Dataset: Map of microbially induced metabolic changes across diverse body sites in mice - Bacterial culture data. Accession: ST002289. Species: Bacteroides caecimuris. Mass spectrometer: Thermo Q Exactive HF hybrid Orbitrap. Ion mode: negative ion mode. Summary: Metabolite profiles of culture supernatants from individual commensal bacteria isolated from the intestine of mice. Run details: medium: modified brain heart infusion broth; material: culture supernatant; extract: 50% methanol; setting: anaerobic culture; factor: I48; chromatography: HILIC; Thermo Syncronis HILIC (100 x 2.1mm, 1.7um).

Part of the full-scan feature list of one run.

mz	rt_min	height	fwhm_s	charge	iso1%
296.100	8.32	3.4e4	4	-	-
433.192	8.32	3.1e4	4	-	-
147.029	8.32	3.0e4	2	-	-
229.936	8.32	3.0e4	3	-	-
337.061	8.32	2.8e4	3	-	-
431.150	8.32	2.7e4	3	-	-
129.019	8.32	2.5e4	3	-	-
230.006	8.32	2.5e4	3	-	-
445.192	8.32	2.4e4	3	-	-
296.064	8.32	2.2e4	14	-	-
500.234	8.32	2.2e4	4	-	-
314.134	8.32	1.8e4	3	-	-
101.024	8.32	1.8e4	3	-	-
259.129	8.32	1.7e4	3	-	-
359.192	8.32	1.5e4	4	-	-
299.135	8.32	1.5e4	3	-	-
251.988	8.32	1.4e4	3	-	-
475.202	8.34	1.1e5	3	1	20
513.229	8.34	5.1e4	2	-	-
502.213	8.34	3.9e4	4	-	-
390.868	8.34	3.6e4	7	-	-
188.103	8.34	3.1e4	3	-	-
489.200	8.34	2.9e4	3	-	-
187.006	8.34	2.3e4	7	-	-
716.344	8.34	2.0e4	3	-	-
295.092	8.34	1.8e4	3	-	-
501.229	8.34	1.4e4	3	-	-
365.155	8.34	1.4e4	4	-	-
160.843	8.34	1.3e4	12	-	-
230.012	8.34	1.3e4	8	-	-
341.181	8.35	1.2e5	7	1	15
171.077	8.35	7.5e4	11	1	8
229.082	8.35	4.3e4	3	-	-
287.135	8.35	3.9e4	2	-	-
304.150	8.35	3.4e4	3	-	-
431.176	8.35	3.4e4	4	-	-
173.092	8.35	2.9e4	5	-	-
428.213	8.35	2.9e4	4	-	-
447.207	8.35	2.7e4	4	-	-
340.197	8.35	2.2e4	5	-	-
336.130	8.35	2.2e4	4	-	-
216.098	8.36	8.6e4	3	-	-
546.732	8.36	6.6e4	2	2	44
306.093	8.36	3.7e4	7	1	11
172.946	8.36	2.8e4	13	-	-
604.245	8.36	2.6e4	3	-	-
457.192	8.36	1.7e4	4	-	-
112.963	8.36	1.5e4	12	-	-
409.168	8.36	1.4e4	3	-	-
613.263	8.37	3.8e4	4	-	-
628.307	8.37	3.0e4	5	1	31
381.187	8.37	1.6e4	3	-	-
304.032	8.39	1.2e5	3	1	9
174.088	8.39	8.0e4	3	-	-
252.145	8.39	6.0e4	3	-	-
157.011	8.39	3.5e4	5	-	-
131.082	8.39	3.3e4	3	-	-
239.064	8.39	2.1e4	3	-	-
463.265	8.39	1.4e4	4	-	-
232.093	8.40	4.7e4	2	-	-
129.936	8.40	4.2e4	14	-	-
243.059	8.40	4.0e4	4	-	-
145.098	8.40	2.9e4	5	-	-
290.134	8.40	2.3e4	3	-	-
188.103	8.40	2.2e4	3	-	-
288.119	8.40	1.3e4	9	-	-
586.282	8.41	4.0e4	4	1	24
371.264	8.41	3.8e4	6	-	-
327.166	8.41	3.1e4	3	-	-
660.308	8.41	3.0e4	4	1	27
310.101	8.41	1.8e4	4	-	-
566.748	8.41	1.5e4	3	-	-
201.957	8.42	1.0e5	14	1	4
461.187	8.42	4.4e4	4	1	22
343.161	8.42	2.9e4	5	1	15
456.208	8.42	1.7e4	5	-	-
550.213	8.44	8.1e4	4	1	21
746.352	8.44	5.7e4	3	1	33
332.145	8.44	5.6e4	3	-	-
272.124	8.44	4.8e4	8	1	14
502.213	8.44	3.3e4	3	-	-
276.119	8.44	2.8e4	5	-	-
318.129	8.44	2.5e4	5	-	-
171.006	8.44	2.5e4	5	-	-
511.322	8.44	2.0e4	3	-	-
175.957	8.44	1.6e4	14	-	-
100.952	8.44	1.4e4	22	-	-
115.943	8.44	1.3e4	13	-	-
366.213	8.45	6.7e4	3	1	20
210.087	8.45	5.9e4	3	-	-
131.046	8.45	5.9e4	3	-	-
403.181	8.45	4.8e4	4	1	17
676.303	8.45	2.2e4	3	-	-
301.129	8.45	2.0e4	3	-	-
371.155	8.45	1.8e4	5	-	-
503.159	8.45	1.4e4	4	-	-
326.182	8.45	1.3e4	5	-	-
393.151	8.46	1.1e5	2	-	-
260.087	8.46	6.0e4	2	-	-
549.165	8.46	4.5e4	3	1	20
464.122	8.46	3.6e4	3	-	-
432.184	8.46	2.5e4	4	1	28
435.234	8.46	1.9e4	4	-	-
365.194	8.46	1.7e4	3	-	-
357.249	8.47	7.7e4	5	1	14
202.082	8.47	6.1e4	3	-	-
274.103	8.47	4.3e4	4	-	-
487.213	8.47	3.9e4	2	-	-
401.166	8.47	3.0e4	6	1	16
373.171	8.47	3.0e4	3	-	-
488.197	8.47	2.4e4	4	1	20
306.075	8.47	1.7e4	3	-	-
421.219	8.47	1.6e4	3	-	-
414.270	8.47	1.6e4	3	-	-
299.135	8.47	1.4e4	5	-	-
547.224	8.49	7.0e4	3	2	39
346.124	8.49	5.8e4	3	-	-
414.197	8.49	4.4e4	2	-	-
625.258	8.49	3.8e4	2	-	-
385.171	8.49	2.8e4	4	-	-
544.223	8.49	2.6e4	3	-	-
297.084	8.49	2.5e4	4	-	-
526.249	8.49	2.2e4	4	-	-
460.203	8.49	2.2e4	5	-	-
367.070	8.49	1.4e4	3	-	-
313.150	8.49	1.4e4	7	-	-
191.066	8.50	1.1e5	2	-	-
395.203	8.50	6.5e4	2	-	-
253.129	8.50	5.8e4	2	-	-
368.192	8.50	3.1e4	4	-	-
126.880	8.50	2.7e4	3	-	-
357.176	8.50	2.6e4	3	-	-
587.266	8.50	2.0e4	4	-	-
373.207	8.51	1.2e5	3	-	-
311.036	8.51	1.2e5	4	1	9
259.103	8.51	8.4e4	3	-	-
292.165	8.51	7.8e4	3	-	-
389.218	8.51	6.4e4	6	1	19
185.056	8.51	6.1e4	3	-	-
324.166	8.51	4.9e4	6	1	12
200.017	8.51	3.4e4	3	-	-
341.145	8.51	2.4e4	3	-	-
481.239	8.51	2.2e4	3	-	-
352.197	8.51	1.9e4	3	-	-
543.239	8.51	1.8e4	3	-	-
262.103	8.51	1.6e4	3	-	-
136.891	8.52	5.3e4	7	-	-
273.119	8.52	4.5e4	3	-	-
218.077	8.52	4.0e4	4	-	-
358.106	8.52	3.7e4	3	-	-
329.218	8.52	3.4e4	6	1	15
343.233	8.52	3.1e4	3	-	-
115.003	8.52	2.6e4	5	-	-
594.250	8.52	2.5e4	11	1	22
188.949	8.52	2.4e4	8	-	-
188.067	8.52	2.3e4	5	-	-
304.113	8.52	1.9e4	7	-	-
135.894	8.52	1.7e4	6	-	-
229.011	8.54	1.1e5	4	1	5
524.245	8.54	8.5e4	2	-	-
396.187	8.54	4.2e4	3	1	15
165.018	8.54	3.5e4	5	-	-
171.910	8.54	3.2e4	5	-	-
362.119	8.54	3.0e4	2	-	-
429.197	8.54	2.4e4	3	-	-
355.233	8.54	2.4e4	5	-	-
617.240	8.54	2.1e4	3	-	-
453.208	8.54	1.6e4	4	-	-
382.171	8.54	1.5e4	4	-	-
332.108	8.54	1.5e4	4	-	-
354.177	8.55	1.2e5	4	1	14
257.124	8.55	6.2e4	5	1	11
147.029	8.55	4.2e4	4	-	-
78.959	8.55	3.5e4	4	-	-
290.098	8.55	2.8e4	3	-	-
133.014	8.55	2.3e4	4	-	-
238.993	8.55	2.1e4	3	-	-
543.687	8.55	1.9e4	2	2	43
371.155	8.56	1.1e5	2	-	-
260.087	8.56	1.0e5	3	1	8
575.229	8.56	8.4e4	3	-	-
222.048	8.56	7.2e4	3	-	-
236.022	8.56	4.6e4	4	-	-
549.277	8.56	4.2e4	4	1	27
140.011	8.56	4.0e4	3	-	-
209.997	8.56	3.4e4	3	-	-
309.004	8.56	2.9e4	2	-	-
190.017	8.56	1.3e4	6	-	-
381.187	8.56	1.3e4	4	-	-
253.986	8.57	1.1e5	3	-	-
673.266	8.57	1.0e5	3	1	28
395.203	8.57	1.0e5	3	1	17
444.226	8.57	8.9e4	3	-	-
272.171	8.57	7.2e4	2	-	-
359.228	8.57	6.2e4	4	1	18
333.140	8.57	5.3e4	3	-	-
309.130	8.57	5.0e4	3	-	-
155.058	8.57	4.6e4	3	-	-
191.986	8.57	4.4e4	3	-	-
420.233	8.57	4.3e4	5	1	17
93.045	8.57	4.1e4	3	-	-
215.066	8.57	2.7e4	4	-	-
423.161	8.57	2.7e4	4	-	-
688.349	8.57	2.6e4	2	-	-
110.072	8.57	2.3e4	3	-	-
388.146	8.57	1.4e4	3	-	-
201.123	8.57	1.4e4	10	-	-
415.229	8.57	1.4e4	6	-	-
341.218	8.59	1.0e5	4	1	21
276.137	8.59	7.5e4	2	-	-
257.064	8.59	5.0e4	2	-	-
114.949	8.59	5.0e4	5	-	-
711.402	8.59	2.8e4	4	1	40
698.308	8.59	1.9e4	4	-	-
686.360	8.59	1.5e4	3	-	-
314.146	8.59	1.3e4	4	-	-
387.223	8.60	1.2e5	3	1	15
374.130	8.60	6.2e4	2	-	-
203.928	8.60	4.6e4	10	-	-
243.061	8.60	3.0e4	3	-	-
200.933	8.60	2.3e4	10	-	-
159.938	8.60	2.0e4	10	-	-
84.938	8.60	1.7e4	4	-	-
100.914	8.60	1.7e4	6	-	-
102.937	8.60	1.7e4	22	-	-
248.904	8.60	1.3e4	10	-	-
301.187	8.61	6.5e4	3	-	-
488.198	8.61	5.7e4	4	-	-
502.250	8.61	4.4e4	3	-	-
379.172	8.61	3.0e4	3	-	-
308.160	8.61	2.2e4	4	-	-
315.202	8.62	1.2e5	3	1	11
161.045	8.62	9.5e4	6	1	7
306.093	8.62	5.5e4	4	-	-
333.058	8.62	5.4e4	3	-	-
147.066	8.62	5.2e4	6	-	-
322.150	8.62	4.8e4	2	-	-
372.223	8.62	4.2e4	4	-	-
386.239	8.62	4.2e4	3	-	-
359.192	8.62	3.9e4	3	-	-
207.050	8.62	3.6e4	6	-	-
228.020	8.62	3.4e4	2	-	-
335.156	8.62	3.3e4	4	-	-
133.050	8.62	3.1e4	5	-	-
291.027	8.62	3.0e4	2	-	-
404.140	8.62	2.9e4	3	-	-
293.028	8.62	2.5e4	2	-	-
168.066	8.62	2.5e4	5	-	-
469.276	8.62	2.3e4	8	1	22
340.161	8.62	2.2e4	4	-	-
114.055	8.62	1.6e4	5	-	-
416.250	8.62	1.4e4	4	-	-
406.218	8.63	8.2e4	3	-	-
317.145	8.63	4.8e4	3	-	-
373.207	8.63	4.6e4	5	-	-
224.067	8.63	4.0e4	2	-	-
310.151	8.63	3.9e4	3	-	-
389.130	8.63	3.8e4	3	-	-
296.135	8.63	3.5e4	2	-	-
171.040	8.63	3.1e4	2	-	-
217.118	8.63	2.2e4	3	-	-
84.009	8.63	2.2e4	7	-	-
402.234	8.63	2.2e4	3	-	-
247.129	8.63	2.0e4	3	-	-
349.161	8.63	1.8e4	4	-	-
704.235	8.63	1.3e4	2	-	-
361.135	8.63	1.3e4	8	-	-
244.140	8.65	9.1e4	2	-	-
322.043	8.65	2.8e4	5	-	-
342.075	8.65	1.4e4	4	-	-
189.051	8.65	1.3e4	3	-	-
173.962	8.65	1.2e4	8	-	-
677.335	8.66	9.3e4	4	-	-
384.223	8.66	6.9e4	3	1	17
100.926	8.66	4.0e4	20	-	-
274.151	8.66	2.9e4	3	-	-
172.946	8.66	2.9e4	7	1	7
219.061	8.66	2.8e4	2	-	-
201.051	8.66	2.0e4	4	-	-
300.047	8.66	2.0e4	4	-	-
175.957	8.66	1.9e4	5	-	-
119.924	8.66	1.9e4	19	-	-
259.021	8.66	1.8e4	5	-	-
443.629	8.66	1.7e4	6	2	37
169.952	8.66	1.5e4	5	-	-
229.951	8.66	1.3e4	25	-	-
446.260	8.66	1.3e4	3	-	-
211.083	8.67	7.0e4	3	-	-
260.135	8.67	6.0e4	2	-	-
260.087	8.67	5.4e4	3	-	-
268.104	8.67	4.0e4	2	-	-
362.049	8.67	3.6e4	5	-	-
283.103	8.67	3.2e4	5	-	-
316.059	8.67	2.4e4	2	-	-
247.056	8.67	2.0e4	3	-	-
318.129	8.67	1.6e4	3	-	-
413.111	8.67	1.3e4	3	-	-
282.119	8.68	1.1e5	2	-	-
145.931	8.68	6.0e4	17	-	-
239.015	8.68	4.5e4	4	-	-
117.019	8.68	3.5e4	49	-	-
260.124	8.68	2.7e4	3	-	-
487.208	8.68	1.7e4	5	2	33
113.926	8.70	1.2e5	7	-	-
245.124	8.70	1.2e5	3	-	-
201.957	8.70	1.1e5	6	1	5
102.932	8.70	7.8e4	22	-	-
117.928	8.70	7.2e4	22	-	-
129.936	8.70	7.0e4	5	-	-
142.928	8.70	6.9e4	6	-	-
117.919	8.70	6.6e4	6	-	-
114.988	8.70	5.1e4	3	-	-
226.965	8.70	3.7e4	2	-	-
270.156	8.70	3.5e4	3	-	-
128.928	8.70	3.3e4	7	-	-
259.140	8.70	2.7e4	5	-	-
174.925	8.70	2.4e4	5	-	-
97.931	8.70	1.8e4	24	-	-
163.897	8.70	1.7e4	4	-	-
174.933	8.70	1.6e4	10	-	-
202.957	8.70	1.3e4	8	-	-
303.166	8.70	1.3e4	4	-	-
302.145	8.71	7.7e4	3	-	-
217.118	8.71	2.7e4	3	-	-
160.935	8.71	1.8e4	5	-	-
403.181	8.71	1.4e4	2	-	-
245.946	8.71	1.4e4	7	-	-
379.172	8.72	2.5e4	3	-	-
361.171	8.72	1.7e4	3	-	-
345.176	8.72	1.6e4	5	-	-
374.130	8.72	1.5e4	3	-	-
273.155	8.73	6.0e4	3	-	-
331.161	8.73	2.6e4	4	-	-
301.161	8.73	2.4e4	3	-	-
132.867	8.75	6.1e4	3	-	-
134.864	8.75	3.6e4	3	-	-
621.198	8.75	2.2e4	3	-	-
210.949	8.75	2.2e4	3	-	-
134.865	8.75	1.8e4	4	-	-
224.802	8.75	1.6e4	3	-	-
229.936	8.76	8.7e4	4	-	-
216.927	8.76	7.5e4	4	-	-
292.922	8.76	7.3e4	3	-	-
347.155	8.76	4.4e4	3	-	-
296.819	8.76	4.1e4	3	-	-
188.941	8.76	3.9e4	5	-	-
243.930	8.76	3.4e4	5	-	-
203.103	8.76	3.1e4	3	-	-
241.891	8.76	2.4e4	6	-	-
237.896	8.76	2.3e4	3	-	-
395.239	8.76	2.1e4	4	1	16
382.074	8.76	2.0e4	4	-	-
288.130	8.76	2.0e4	3	-	-
185.946	8.76	1.8e4	4	-	-
186.933	8.76	1.6e4	5	-	-
314.904	8.76	1.4e4	4	-	-
390.868	8.76	1.4e4	4	-	-
186.964	8.76	1.3e4	3	-	-
142.974	8.77	1.2e5	5	-	-
260.124	8.77	7.6e4	3	-	-
88.988	8.77	7.4e4	5	-	-
198.892	8.77	4.8e4	4	-	-
202.119	8.77	4.8e4	3	-	-
226.829	8.77	4.3e4	4	-	-
180.930	8.77	2.6e4	5	-	-
287.993	8.77	2.3e4	4	-	-
80.963	8.77	1.8e4	5	-	-
224.881	8.77	1.7e4	4	-	-
375.150	8.77	1.7e4	2	-	-
333.998	8.77	1.6e4	16	-	-
251.876	8.77	1.6e4	4	-	-
179.884	8.77	1.5e4	4	-	-
147.029	8.78	1.2e5	6	1	7
208.916	8.78	9.5e4	4	-	-
278.897	8.78	5.5e4	3	-	-
216.853	8.78	4.3e4	5	-	-
190.017	8.78	4.1e4	6	-	-
112.040	8.78	4.0e4	6	-	-
504.145	8.78	3.9e4	5	1	21
145.014	8.78	3.5e4	7	-	-
149.045	8.78	2.5e4	6	-	-
306.967	8.78	2.2e4	4	-	-
101.024	8.78	1.9e4	8	-	-
402.197	8.78	1.8e4	4	-	-
115.003	8.78	1.7e4	7	-	-
278.980	8.78	1.4e4	6	-	-
277.031	8.78	1.3e4	3	-	-
288.107	8.78	1.3e4	8	-	-
180.921	8.78	1.3e4	4	-	-
61.988	8.79	9.3e4	9	-	-
165.018	8.79	8.6e4	8	1	8
96.951	8.79	7.4e4	4	-	-
251.912	8.79	6.7e4	6	-	-
178.948	8.79	6.6e4	8	-	-
137.035	8.79	6.2e4	181	1	6
57.975	8.79	5.7e4	9	-	-
304.912	8.79	3.8e4	6	-	-
242.942	8.79	3.7e4	10	-	-
164.926	8.79	2.5e4	6	-	-
531.192	8.79	2.3e4	5	-	-
